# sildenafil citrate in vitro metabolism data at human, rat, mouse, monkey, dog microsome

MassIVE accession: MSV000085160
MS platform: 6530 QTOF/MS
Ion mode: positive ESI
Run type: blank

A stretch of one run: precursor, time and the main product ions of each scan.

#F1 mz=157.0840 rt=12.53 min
100.9578 45
120.9643 100
121.0156 10
121.0966 16
124.9598 67
150.0626 9
154.1026 12

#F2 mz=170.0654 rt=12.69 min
102.1157 9
102.9609 100
106.0119 43
106.0619 11
107.0507 22
116.0658 9
129.9619 13
132.9608 18
134.1288 8
135.9917 8
150.1047 11
152.9951 8
155.9139 7
165.1422 7

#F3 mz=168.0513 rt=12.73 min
100.9519 76
100.9863 16
102.9329 32
105.0384 40
119.1519 13
119.9739 24
120.0798 75
124.9531 100
130.0109 18

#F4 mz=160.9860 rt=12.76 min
100.9573 100
101.0807 5
105.0329 22
113.0739 4
124.9629 13
128.1421 6
132.0746 5
133.0163 5
144.0436 5

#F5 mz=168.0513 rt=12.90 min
100.9621 40
101.9619 26
102.9542 27
104.8939 5
115.0625 7
122.9617 100
123.1335 6
129.9670 20
130.1368 11
136.8973 14
137.8390 6
150.0986 5
160.9309 6

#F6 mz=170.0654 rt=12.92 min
100.9540 100
101.9674 21
102.9534 16
111.1481 11
113.1132 13
119.0470 39
124.0129 13

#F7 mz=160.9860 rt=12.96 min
100.9109 15
100.9554 100
101.0103 22
102.1208 12
102.9359 24
107.1365 10
110.0488 20
117.0566 43
122.9436 25
148.1169 66

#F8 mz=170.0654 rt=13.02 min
102.9444 100
108.8497 13
156.1135 16
157.1062 22

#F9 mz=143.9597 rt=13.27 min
100.9543 100
103.9567 82
106.1375 10

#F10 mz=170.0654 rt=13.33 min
100.0423 17
100.9564 33
103.9625 100
104.0895 12
113.0214 30
119.0855 18
132.9052 12
134.9012 13
142.9603 17

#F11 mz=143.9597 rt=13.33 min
102.1834 61
103.2908 38
114.1498 36
129.4859 40
136.7832 100

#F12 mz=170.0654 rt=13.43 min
101.9602 47
102.9420 100
104.9580 23
109.0290 10
123.0263 16
127.0519 13
129.9715 15
151.9331 20
157.8751 17

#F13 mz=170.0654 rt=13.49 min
100.9588 100
103.9442 60
105.0130 25
125.9298 59
128.9552 22
158.0694 13

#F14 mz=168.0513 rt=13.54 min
101.9652 52
102.9564 100
103.0785 6
108.0548 56
111.9220 49
115.0522 23
122.9935 18
128.0630 16
129.0732 60
132.0493 9
136.9296 8
140.9626 6
150.8911 6

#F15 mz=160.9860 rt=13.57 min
100.9565 100
102.9304 6
104.0074 7
104.9789 4
109.0534 68
123.9128 5
131.0712 19

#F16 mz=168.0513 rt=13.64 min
102.9449 65
107.0493 40
108.0622 8
118.1116 10
128.0653 54
130.8678 38
130.9543 100
136.8950 56

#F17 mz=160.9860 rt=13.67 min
100.9580 100
101.0113 8
101.9271 10
103.0071 34
104.0116 28
107.0716 16
108.9616 15
112.9000 7
113.1434 7
118.0826 21
124.0503 7
142.1751 8

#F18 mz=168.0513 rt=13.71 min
109.9616 100
110.9759 16
112.9682 23
122.0086 8
155.0254 8

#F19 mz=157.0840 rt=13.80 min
101.0189 48
101.1408 6
101.9591 100
102.0826 5
102.9578 16
103.9611 14
105.0333 48
120.8373 10
122.9470 21

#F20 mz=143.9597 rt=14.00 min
100.9583 31
102.9344 100
104.0490 12
117.9053 8
127.1396 9

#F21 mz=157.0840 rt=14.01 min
100.9697 100
115.0583 68
122.9479 21
137.8991 35

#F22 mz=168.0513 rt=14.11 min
100.9556 45
102.9463 44
103.0550 35
111.0520 33
115.0204 8
123.9354 100
123.9857 8
125.9321 32
132.9665 17
143.1463 22
160.9195 55
160.9665 10
160.9940 9

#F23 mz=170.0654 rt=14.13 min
100.9534 100
101.0026 12
117.1088 13
129.9874 51
131.0261 16
161.2097 12

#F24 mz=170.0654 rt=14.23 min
100.0185 21
100.9603 86
104.0247 33
111.1209 16
113.8918 25
129.0215 100
131.1496 36
132.1342 18
134.0347 70
140.1076 18

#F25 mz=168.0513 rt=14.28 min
100.9540 100
104.9509 24
105.0701 71
110.0101 32
142.1674 12
150.9682 9
159.1645 8
161.9440 8
165.0077 9

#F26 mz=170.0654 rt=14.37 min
101.9550 13
102.9596 100
114.9546 18
115.1059 13
130.9843 6

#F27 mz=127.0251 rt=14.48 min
103.0480 41
103.1105 32
105.0352 100
108.9458 30

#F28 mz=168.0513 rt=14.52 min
100.9504 47
102.0450 24
102.9465 100
108.9570 30
108.9781 16
118.8719 11
142.1551 8
148.9975 9
162.9070 24

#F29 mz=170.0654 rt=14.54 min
100.0242 12
100.9556 100
110.9675 18
115.9609 94
122.9505 59
129.0182 16
129.0496 45

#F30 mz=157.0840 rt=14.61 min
100.9501 25
102.9646 13
121.9481 100
126.9869 84
132.1408 12
142.9390 18
147.9333 9

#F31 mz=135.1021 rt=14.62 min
101.9615 81
102.3157 8
104.9521 100
105.3180 12
106.4613 14
116.3085 13
130.3250 9

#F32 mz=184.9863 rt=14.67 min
100.9565 100
101.9612 15
102.9553 15
126.9724 5
130.9673 5
134.9631 4

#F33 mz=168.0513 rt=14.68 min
104.9506 30
108.9615 73
110.8951 11
112.1004 100
119.0463 21

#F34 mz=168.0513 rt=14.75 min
100.9526 23
103.9657 100
104.9394 25
130.9475 13
130.9772 11
135.9849 9

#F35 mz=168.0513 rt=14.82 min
102.9408 38
104.9539 95
105.0299 100
131.0196 7

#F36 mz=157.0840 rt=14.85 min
100.9547 100
101.9589 42
103.0356 9
104.9100 19
105.0352 58
115.0663 18
133.0433 9
142.9241 7
142.9815 7

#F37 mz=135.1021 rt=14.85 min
104.9537 100
105.0328 10
106.0627 28
108.0863 17
127.8788 5

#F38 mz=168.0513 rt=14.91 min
102.1324 4
124.9602 30
141.0564 10
152.9242 6
153.8024 100
153.9541 5

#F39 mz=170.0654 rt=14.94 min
100.9177 10
100.9532 100
102.9410 29
115.0556 54
119.0075 31
137.1835 8
153.1333 14
161.9371 8

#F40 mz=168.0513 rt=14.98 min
100.9508 100
101.9538 62
101.9911 10
104.0514 24
113.0278 11
114.9231 10
116.0680 19
125.9406 18
129.0156 12
129.9669 23
163.9837 15

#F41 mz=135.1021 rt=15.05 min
100.9538 14
105.0686 37
106.0666 8
107.0526 33
120.0798 100

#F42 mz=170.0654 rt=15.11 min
100.9628 31
102.9521 20
117.9537 100
120.9506 15
167.9197 10

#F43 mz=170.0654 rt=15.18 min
100.9530 45
102.9505 32
104.9477 11
110.9901 10
111.9736 100
115.9819 14
119.0097 71
119.1583 9
123.9245 44
151.8771 12

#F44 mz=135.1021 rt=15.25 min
104.9555 100
105.3733 13
105.5780 10
107.0726 96
109.1948 13
121.5669 9
125.6159 9

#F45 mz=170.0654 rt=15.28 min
100.9572 57
103.9632 48
111.0954 15
115.0572 100
115.0980 23
122.9613 21
140.1279 12
153.1709 11
163.9089 40
167.1443 12

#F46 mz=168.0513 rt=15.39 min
102.9379 100
111.0288 19
122.9112 16
129.9661 38
137.9814 9

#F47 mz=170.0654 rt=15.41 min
100.9614 64
102.0162 42
103.9582 61
122.9716 100
129.9671 42
134.9032 97
154.9423 11

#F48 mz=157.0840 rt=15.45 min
100.9596 100
101.0792 9
102.1267 9
102.9697 47
103.0406 8
104.9478 51
132.8458 7
142.1408 7

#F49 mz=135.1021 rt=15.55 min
100.9556 18
101.9706 24
104.9525 100
106.0631 46
117.9526 10
120.0793 17
128.0407 7

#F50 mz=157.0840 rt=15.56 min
102.0123 100
102.9656 71
108.9091 6
115.0526 32
119.9533 19
121.1218 6
121.1433 16
122.9589 7
128.0602 48
145.8236 9

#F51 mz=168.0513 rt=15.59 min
100.9524 65
103.9600 48
104.9623 20
109.0273 23
115.9600 100
128.9706 20
151.1026 17
160.9108 64
